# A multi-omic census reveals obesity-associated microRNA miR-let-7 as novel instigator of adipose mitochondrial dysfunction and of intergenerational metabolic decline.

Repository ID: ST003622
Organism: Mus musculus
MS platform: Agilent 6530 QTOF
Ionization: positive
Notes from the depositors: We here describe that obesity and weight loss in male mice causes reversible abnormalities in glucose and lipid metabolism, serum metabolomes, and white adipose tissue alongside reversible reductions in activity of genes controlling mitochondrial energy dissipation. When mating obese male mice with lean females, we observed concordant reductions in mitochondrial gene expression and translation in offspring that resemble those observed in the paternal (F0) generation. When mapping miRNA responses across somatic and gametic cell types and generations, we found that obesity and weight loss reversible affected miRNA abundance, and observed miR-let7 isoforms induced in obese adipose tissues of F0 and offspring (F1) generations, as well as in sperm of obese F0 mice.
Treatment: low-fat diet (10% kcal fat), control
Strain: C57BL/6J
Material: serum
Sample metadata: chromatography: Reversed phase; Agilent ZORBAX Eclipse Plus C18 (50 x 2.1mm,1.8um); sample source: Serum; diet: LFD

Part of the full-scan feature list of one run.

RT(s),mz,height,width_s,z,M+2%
310,348.219,8.1e2,3,-,-
310,543.136,2.2e3,2,-,-
311,185.116,1.8e3,3,-,-
311,310.200,1.0e3,2,-,-
311,143.034,1.7e3,4,-,-
312,581.142,3.0e3,2,1,-
312,288.218,1.6e3,2,-,-
312,579.300,1.6e3,2,-,-
312,536.762,2.7e3,2,2,-
312,107.071,1.3e3,3,-,-
312,291.077,1.2e3,3,-,-
312,283.094,1.2e3,3,-,-
313,587.164,2.8e3,3,-,-
315,625.171,2.3e3,3,1,-
315,188.128,1.2e3,2,-,-
315,417.132,7.1e2,5,-,-
315,182.984,7.0e2,2,-,-
316,373.182,9.6e2,2,-,-
317,675.215,2.9e3,3,1,-
317,661.244,1.6e3,1,-,-
317,245.115,2.6e3,2,-,-
317,133.085,2.5e3,3,-,-
317,145.120,1.7e3,2,-,-
317,999.997,1.1e3,2,2,-
317,327.118,8.3e2,2,-,-
317,89.060,2.1e3,2,-,-
318,412.254,1.2e3,2,-,-
318,1000.250,1.1e3,2,2,-
319,395.145,1.1e3,4,-,-
319,684.288,7.7e2,3,-,-
319,232.096,7.0e2,3,-,-
319,456.280,1.4e3,2,-,-
319,719.241,1.1e3,2,-,-
319,461.234,1.7e3,2,-,-
320,308.148,1.0e3,2,-,-
320,157.121,8.5e2,2,-,-
320,395.152,8.9e2,5,-,-
320,330.130,7.0e2,2,-,-
320,505.256,1.2e3,2,-,-
320,500.306,9.8e2,2,-,-
